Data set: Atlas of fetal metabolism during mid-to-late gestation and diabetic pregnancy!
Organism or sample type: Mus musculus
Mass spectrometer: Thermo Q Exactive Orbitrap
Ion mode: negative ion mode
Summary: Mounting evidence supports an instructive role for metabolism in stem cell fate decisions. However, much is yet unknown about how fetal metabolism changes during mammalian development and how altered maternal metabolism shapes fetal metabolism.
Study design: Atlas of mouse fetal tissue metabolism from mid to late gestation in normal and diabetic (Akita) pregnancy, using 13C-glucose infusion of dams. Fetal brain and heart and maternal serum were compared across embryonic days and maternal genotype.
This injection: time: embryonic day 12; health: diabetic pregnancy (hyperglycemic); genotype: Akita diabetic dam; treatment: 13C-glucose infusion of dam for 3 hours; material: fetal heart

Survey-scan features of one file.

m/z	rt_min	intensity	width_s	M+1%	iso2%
212.9574	16.46	2.1e5	34	-	-
81.0132	16.46	3.3e4	17	-	-
227.9308	16.46	3.1e4	14	-	-
616.7220	16.46	2.5e4	17	-	-
125.0031	16.51	2.1e5	27	-	-
100.9962	16.51	1.7e5	21	-	-
138.9593	16.51	9.8e4	14	-	-
100.9742	16.51	9.4e4	45	-	-
150.9825	16.51	4.5e4	24	-	-
85.0105	16.51	4.1e4	31	-	-
494.7835	16.51	1.8e4	21	-	-
116.9550	16.57	7.1e4	28	-	-
904.5934	16.57	6.7e4	31	-	-
485.7978	16.57	4.7e4	17	-	-
318.9222	16.57	4.1e4	21	-	-
872.6472	16.57	3.9e4	14	-	-
750.7082	16.57	3.4e4	14	-	-
994.5830	16.57	2.9e4	17	-	-
628.7696	16.57	2.9e4	17	-	-
384.8938	16.57	2.6e4	17	-	-
816.6024	16.57	2.3e4	24	-	-
798.6304	16.63	7.0e4	41	-	-
501.7714	16.63	5.2e4	31	-	-
596.7437	16.63	2.5e4	21	-	-
457.7755	16.69	2.3e4	17	-	-
160.9719	16.75	3.0e4	31	-	-
610.7454	16.75	2.0e4	21	-	-
952.5149	16.75	1.9e4	14	-	-
94.9918	16.80	3.5e5	25	-	-
116.9925	16.80	4.6e4	14	-	-
708.6392	16.80	4.2e4	21	-	-
830.5776	16.80	3.5e4	41	-	-
686.6576	16.80	3.2e4	21	-	-
846.5515	16.80	2.6e4	18	-	-
626.7200	16.80	2.4e4	18	-	-
160.9554	16.80	2.2e4	25	-	-
724.6134	16.80	2.1e4	14	-	-
235.1210	16.80	1.8e4	79	-	-
537.7540	16.80	1.7e4	14	-	-
688.6559	16.80	1.7e4	14	-	-
642.6671	16.80	1.4e4	14	-	-
125.9587	16.80	1.4e4	21	-	-
495.7626	16.80	1.4e4	14	-	-
480.7372	16.86	1.5e5	25	-	-
602.6750	16.86	5.2e4	21	-	-
642.6938	16.86	3.0e4	18	-	-
618.6485	16.86	2.6e4	14	-	-
664.6754	16.86	2.3e4	21	-	-
702.6302	16.86	2.1e4	18	-	-
604.6736	16.86	2.0e4	18	-	-
522.7264	16.86	2.0e4	25	-	-
808.5944	16.86	1.8e4	21	-	-
94.9692	16.86	1.7e4	39	-	-
465.7633	16.86	1.6e4	14	-	-
336.8173	16.92	1.8e5	25	-	-
292.8277	16.92	8.8e4	25	-	-
414.7655	16.92	8.3e4	21	-	-
458.7568	16.92	6.7e4	21	-	-
436.7738	16.92	6.7e4	18	-	-
360.7972	16.92	6.2e4	25	-	-
496.7114	16.92	6.1e4	21	-	-
374.7731	16.92	6.0e4	21	-	-
580.6939	16.92	5.8e4	18	-	-
482.7352	16.92	5.5e4	25	-	-
338.8151	16.92	5.1e4	25	-	-
520.7559	16.92	4.0e4	21	-	-
416.7639	16.92	3.1e4	18	-	-
498.7093	16.92	3.1e4	18	-	-
398.8171	16.92	3.1e4	21	-	-
438.7715	16.92	3.0e4	18	-	-
460.7540	16.92	2.9e4	21	-	-
542.7376	16.92	2.7e4	28	-	-
558.7113	16.92	2.6e4	14	-	-
582.6917	16.92	2.2e4	14	-	-
376.7711	16.92	2.1e4	18	-	-
596.6675	16.92	2.0e4	14	-	-
117.9536	16.92	2.0e4	22	-	-
536.7027	16.92	1.8e4	21	-	-
498.7361	16.92	1.7e4	22	-	-
604.7382	16.92	1.5e4	14	-	-
470.8118	16.92	1.3e4	36	-	-
184.9893	16.98	2.7e4	39	-	-
294.8256	16.98	2.4e4	21	-	-
380.8223	16.98	2.2e4	18	-	-
158.9078	16.98	1.7e4	65	-	-
161.9437	16.98	1.7e4	22	-	-
480.7816	16.98	1.6e4	25	-	-
486.7867	16.98	1.6e4	32	-	-
237.8644	16.98	1.2e4	14	-	-
156.9074	17.04	4.9e4	57	-	-
232.9048	17.04	3.6e4	29	-	-
105.9347	17.04	2.3e4	50	-	-
482.7624	17.04	1.8e4	25	-	-
314.8511	17.04	1.8e4	18	-	-
160.9090	17.04	1.6e4	54	-	-
404.8407	17.04	1.5e4	22	-	-
336.8084	17.04	1.4e4	25	-	-
378.8011	17.04	1.4e4	18	-	-
254.8627	17.10	5.4e4	29	-	-
298.8765	17.10	3.2e4	36	-	-
320.8341	17.10	2.9e4	28	-	-
376.8003	17.10	2.8e4	29	-	-
256.8635	17.10	2.7e4	32	-	-
364.8483	17.10	2.4e4	39	-	-
324.8559	17.10	2.0e4	32	-	-
296.8561	17.10	1.9e4	25	-	-
272.8377	17.10	1.7e4	14	-	-
222.0204	17.10	1.5e4	58	-	-
312.8302	17.10	1.1e4	14	-	-
365.9664	17.10	1.1e4	22	-	-
172.9162	17.16	1.2e5	50	-	-
216.9306	17.16	5.7e4	43	-	-
182.8976	17.16	5.3e4	132	-	-
360.8264	17.16	4.8e4	32	-	-
210.9256	17.16	4.6e4	36	-	-
156.9386	17.16	4.1e4	81	-	-
426.7956	17.16	3.3e4	28	-	-
278.8771	17.16	2.9e4	29	-	-
442.7698	17.16	2.1e4	18	-	-
450.8152	17.16	2.1e4	36	-	-
466.7884	17.16	2.0e4	28	-	-
190.8911	17.16	1.6e4	25	-	-
278.9296	17.16	1.2e4	21	-	-
157.9083	17.16	1.1e4	29	-	-
325.1841	17.22	3.3e4	294	-	-
240.8898	17.22	3.1e4	58	-	-
182.9795	17.22	2.8e4	43	-	-
266.0106	17.22	2.8e4	77	-	-
182.9448	17.22	2.2e4	32	-	-
118.0498	17.22	1.9e4	72	-	-
103.9977	17.22	1.8e4	329	-	-
338.8446	17.22	1.7e4	25	-	-
240.9216	17.22	1.6e4	58	-	-
402.8205	17.22	1.2e4	18	-	-
388.8669	17.22	1.2e4	36	-	-
238.8886	17.28	1.0e5	54	-	-
304.8604	17.28	3.7e4	54	-	-
270.8929	17.28	3.7e4	72	-	-
174.9173	17.28	3.2e4	51	-	-
410.8229	17.28	3.2e4	47	-	-
250.9185	17.28	2.1e4	50	-	-
280.8822	17.28	2.1e4	54	-	-
327.9849	17.28	2.1e4	43	-	-
308.8820	17.28	1.8e4	47	-	-
348.8745	17.28	1.6e4	68	-	-
287.9925	17.28	1.5e4	47	-	-
358.8467	17.28	1.4e4	47	-	-
140.9682	17.28	1.1e4	15	-	-
344.8523	17.34	5.4e4	61	-	-
322.8710	17.34	2.7e4	61	-	-
182.9991	17.34	2.1e4	32	-	-
442.8298	17.34	1.5e4	90	-	-
393.9564	17.34	1.4e4	54	-	-
392.8344	17.40	1.6e4	51	-	-
306.0030	17.40	1.2e4	36	-	-
264.9082	17.46	2.0e4	112	-	-
316.8926	17.46	1.6e4	308	-	-
96.9870	17.46	1.2e4	352	-	-
266.9292	17.53	3.8e4	304	-	-
260.9236	17.53	2.3e4	318	-	-
248.9273	17.53	1.4e4	325	-	-
271.9079	17.53	1.3e4	248	-	-
188.9386	17.58	3.0e5	217	-	-
90.9701	17.58	2.7e5	61	-	-
183.0307	17.58	4.0e4	80	-	-
394.8485	17.58	2.4e4	105	-	-
300.9165	17.58	2.1e4	287	-	-
292.9082	17.58	1.4e4	189	-	-
94.9691	17.58	1.3e4	76	-	-
346.8445	17.58	1.3e4	36	-	-
78.9577	17.65	2.7e4	347	-	-
146.9650	17.65	1.2e4	87	-	-
426.8545	17.65	1.1e4	80	-	-
287.8802	17.65	1.1e4	290	-	-
246.9297	17.70	8.3e4	335	-	-
182.9552	17.70	6.7e4	69	-	-
328.8786	17.70	5.5e4	182	-	-
158.9430	17.70	5.1e4	259	-	-
312.9142	17.70	2.6e4	76	-	-
206.9368	17.70	2.0e4	339	-	-
272.9220	17.70	1.7e4	108	-	-
178.9025	17.70	1.7e4	101	-	-
434.8413	17.70	1.3e4	87	-	-
356.8669	17.70	1.1e4	25	-	-
224.9151	17.77	4.0e4	186	-	-
312.9018	17.77	2.7e4	210	-	-
288.8866	17.77	2.7e4	220	-	-
184.9520	17.77	2.3e4	173	-	-
320.8903	17.77	2.2e4	276	-	-
227.9155	17.77	1.6e4	76	-	-
182.9904	17.88	7.9e4	115	-	-
370.8526	17.88	1.9e4	112	-	-
280.8733	17.88	1.4e4	218	-	-
247.9113	17.95	1.4e4	255	-	-
255.9002	17.95	1.2e4	90	-	-
116.9274	18.00	1.6e5	72	-	-
200.9567	18.00	9.4e4	332	-	-
194.9052	18.00	6.3e4	76	-	-
123.9453	18.00	1.8e4	50	-	-
117.9275	18.00	1.7e4	40	-	-
189.9578	18.00	1.5e4	328	-	-
306.8972	18.07	4.0e4	335	-	-
191.0189	18.07	2.1e4	350	-	-
460.8429	18.07	1.2e4	137	-	-
182.9811	18.13	2.3e4	32	-	-
136.9610	18.13	2.3e4	325	-	-
258.8915	18.13	1.9e4	293	-	-
234.9445	18.25	4.7e4	328	-	-
224.9474	18.25	1.5e4	324	-	-
505.9877	18.25	1.1e4	245	-	-
182.9556	18.30	6.9e4	112	-	-
342.8727	18.30	1.8e4	83	-	-
231.9148	18.37	1.6e4	280	-	-
182.9377	18.43	7.6e4	22	-	-
376.8603	18.43	3.7e4	262	-	-
118.9504	18.43	3.4e4	328	-	-
184.9346	18.43	2.3e4	50	-	-
94.9822	18.43	1.4e4	148	-	-
174.9461	18.43	1.2e4	351	-	-
183.0284	18.49	5.6e4	65	-	-
185.0270	18.49	1.9e4	170	-	-
94.9690	18.49	1.3e4	198	-	-
90.9701	18.55	3.3e5	43	-	-
192.9189	18.55	3.1e4	324	-	-
330.8596	18.61	1.7e4	318	-	-
118.0079	18.61	1.4e4	332	-	-
256.9158	18.67	1.5e4	327	-	-
180.9512	18.67	1.2e4	318	-	-
312.9137	18.67	1.1e4	57	-	-
276.9014	18.79	2.3e4	338	-	-
330.9132	18.79	1.3e4	161	-	-
352.8944	18.85	2.0e4	279	-	-
355.8778	18.85	1.3e4	266	-	-
247.9306	18.85	1.1e4	321	-	-
182.9459	18.90	2.4e4	36	-	-
356.8669	18.97	1.1e4	50	-	-
182.9383	19.03	7.7e4	39	-	-
184.9354	19.03	2.4e4	50	-	-
182.8986	19.09	5.0e4	36	-	-
165.9424	19.20	2.6e4	332	-	-
90.9701	19.26	3.5e5	39	-	-
182.9879	19.32	7.8e4	32	-	-
235.9043	19.32	1.5e4	321	-	-
299.8875	19.32	1.2e4	209	-	-
134.9844	19.50	9.7e4	328	-	-
294.9238	19.50	1.2e4	283	-	-
160.9351	19.50	1.1e4	314	-	-
94.9821	19.62	1.5e4	161	-	-
99.9705	19.62	1.2e4	321	-	-
254.9190	19.68	2.0e5	341	-	-
184.9896	19.68	2.1e4	21	-	-
94.9697	19.68	1.1e4	53	-	-
182.9308	19.74	5.0e4	136	-	-
183.0287	19.74	4.7e4	49	-	-
416.8350	19.74	1.1e4	57	-	-
294.9114	19.79	5.3e4	331	-	-
318.8575	19.79	1.1e4	129	-	-
96.9960	19.79	1.1e4	172	-	-
276.9261	19.85	2.5e4	278	-	-
136.9484	19.85	2.1e4	321	-	-
234.9569	19.97	1.2e4	307	-	-
372.8762	20.09	2.1e4	317	-	-
182.9554	20.15	7.3e4	174	-	-
255.9185	20.20	2.3e4	331	-	-
184.8933	20.20	1.5e4	38	-	-
426.8536	20.20	1.1e4	134	-	-
182.9357	20.26	8.3e4	105	-	-
184.9322	20.26	2.7e4	147	-	-
370.8930	20.32	1.3e4	313	-	-
274.9255	20.32	1.1e4	304	-	-
137.9394	20.32	1.1e4	252	-	-
156.9478	20.38	1.5e4	293	-	-
198.9489	20.44	2.8e4	296	-	-
120.9711	20.50	2.0e5	384	-	-
182.9804	20.50	2.8e4	35	-	-
182.9460	20.55	2.9e4	24	-	-
300.9045	20.55	2.7e4	325	-	-
394.8595	20.61	1.6e4	322	-	-
96.9589	20.67	1.7e4	373	-	-
195.9511	20.72	1.1e4	307	-	-
182.9280	20.78	1.1e4	35	-	-
234.9258	20.84	1.4e4	307	-	-
194.9517	20.90	1.8e5	324	-	-
232.9492	20.90	3.6e4	256	-	-
274.9187	20.90	1.1e4	261	-	-
272.9296	20.96	1.5e4	281	-	-
250.9475	21.02	3.4e5	330	-	-
184.9893	21.02	2.4e4	63	-	-
232.9368	21.02	2.0e4	296	-	-
268.9203	21.07	2.5e4	295	-	-
447.9958	21.07	1.4e4	330	-	-
354.0419	21.07	1.1e4	271	-	-
154.9712	21.13	6.0e4	285	-	-
254.9309	21.13	2.8e4	311	-	-
272.9166	21.13	1.6e4	234	-	-
176.9411	21.19	4.2e4	321	-	-
160.9638	21.19	3.7e4	325	-	-
296.8827	21.25	2.8e4	299	-	-
292.9163	21.25	2.5e4	242	-	-
173.9692	21.25	2.0e4	282	-	-
348.8611	21.25	1.9e4	276	-	-
212.9623	21.25	1.2e4	285	-	-
178.9747	21.31	4.3e4	332	-	-
168.9478	21.31	2.1e4	281	-	-
138.9818	21.31	1.7e4	295	-	-
182.8969	21.36	4.8e4	77	-	-
117.0396	21.36	1.3e4	335	-	-
120.9953	21.36	1.2e4	345	-	-
288.0703	21.48	2.3e4	288	-	-
366.0472	21.48	1.2e4	209	-	-
182.9552	21.53	7.4e4	111	-	-
184.9521	21.53	2.5e4	260	-	-
350.8943	21.53	1.2e4	277	-	-
251.9470	21.60	3.6e4	320	-	-
192.9752	21.60	2.7e4	296	-	-
74.0235	21.60	1.3e4	380	-	-
184.9336	21.65	2.6e4	38	-	-
168.9602	21.72	9.9e4	285	-	-
182.9880	21.72	7.3e4	52	-	-
234.9324	21.72	3.3e4	327	-	-
328.8876	21.72	2.9e4	299	-	-
152.9259	21.72	2.3e4	321	-	-
141.9653	21.72	2.2e4	321	-	-
278.9224	21.72	1.3e4	285	-	-
166.0299	21.72	1.1e4	290	-	-
133.0172	21.77	4.1e4	339	-	-
243.9803	21.77	3.8e4	273	-	-
182.8992	21.83	4.4e4	18	-	-
184.8939	21.83	1.7e4	94	-	-
94.9630	21.83	1.4e4	274	-	-
212.9499	21.89	3.2e4	267	-	-
154.9588	21.95	9.4e4	310	-	-
183.0296	21.95	4.7e4	34	-	-
185.0273	21.95	1.4e4	49	-	-
174.9736	21.95	1.2e4	321	-	-
208.9531	22.06	2.1e4	321	-	-
370.8425	22.06	1.1e4	288	-	-
152.9825	22.11	4.2e4	274	-	-
194.9638	22.11	3.0e4	307	-	-
228.9273	22.11	2.8e4	189	-	-
174.9664	22.18	1.4e4	304	-	-
74.9925	22.23	7.8e4	339	-	-
245.9773	22.23	1.2e4	284	-	-
354.9037	22.23	1.1e4	291	-	-
252.9437	22.29	3.5e4	303	-	-
182.9815	22.29	1.8e4	35	-	-
258.9478	22.35	1.7e4	318	-	-
76.9901	22.35	1.7e4	321	-	-
198.9170	22.35	1.1e4	129	-	-
172.9758	22.41	1.9e4	306	-	-
112.9348	22.41	1.8e4	219	-	-
290.9277	22.41	1.2e4	271	-	-
256.8905	22.46	6.4e4	299	-	-
181.9580	22.46	1.4e4	335	-	-
158.9751	22.52	3.5e4	325	-	-
216.9152	22.58	1.6e4	111	-	-
152.9702	22.58	1.2e4	288	-	-
226.9525	22.58	1.1e4	328	-	-
222.9145	22.64	2.3e5	335	-	-
140.9645	22.64	1.6e5	331	-	-
134.9600	22.64	8.1e4	331	-	-
148.9608	22.64	6.8e4	267	15	-
114.9504	22.64	6.3e4	245	-	-
190.9180	22.64	5.4e4	278	-	-
280.9054	22.64	4.6e4	321	-	-
188.9537	22.64	4.6e4	292	-	-
268.0711	22.64	4.2e4	224	-	-
214.9332	22.64	3.1e4	310	-	-
132.9832	22.64	3.0e4	195	-	-
284.0486	22.64	2.7e4	238	-	-
142.9621	22.64	2.6e4	325	-	-
150.9370	22.64	2.4e4	298	-	-
164.9385	22.64	2.3e4	249	-	-
174.9404	22.64	2.2e4	249	-	-
322.8620	22.64	2.1e4	289	-	-
266.0382	22.64	1.9e4	266	-	-
346.8766	22.64	1.8e4	321	-	-
238.9483	22.64	1.8e4	306	-	-
75.9933	22.64	1.3e4	321	-	-
109.0395	22.64	1.3e4	100	-	-
113.0345	22.64	1.2e4	298	-	-
125.0345	22.64	1.1e4	132	-	-
180.9573	22.70	1.1e5	331	-	-
262.9079	22.70	5.5e4	331	-	-
176.9350	22.70	4.2e4	173	-	-
305.9942	22.70	4.1e4	277	-	-
240.0221	22.70	2.0e4	262	-	-
371.9654	22.70	2.0e4	83	-	-
106.0398	22.70	1.7e4	125	-	-
304.8603	22.70	1.4e4	24	-	-
227.9154	22.70	1.4e4	69	-	-
350.0201	22.70	1.2e4	87	-	-
290.0169	22.75	1.8e4	277	-	-
415.9915	22.75	1.4e4	72	-	-
354.8785	22.81	6.7e4	341	-	-
294.9033	22.81	4.5e4	26	-	-
264.1604	22.81	3.5e4	30	-	-
316.0446	22.81	2.1e4	62	-	-
94.9686	22.81	2.0e4	27	-	-
372.9145	22.81	1.5e4	301	-	-
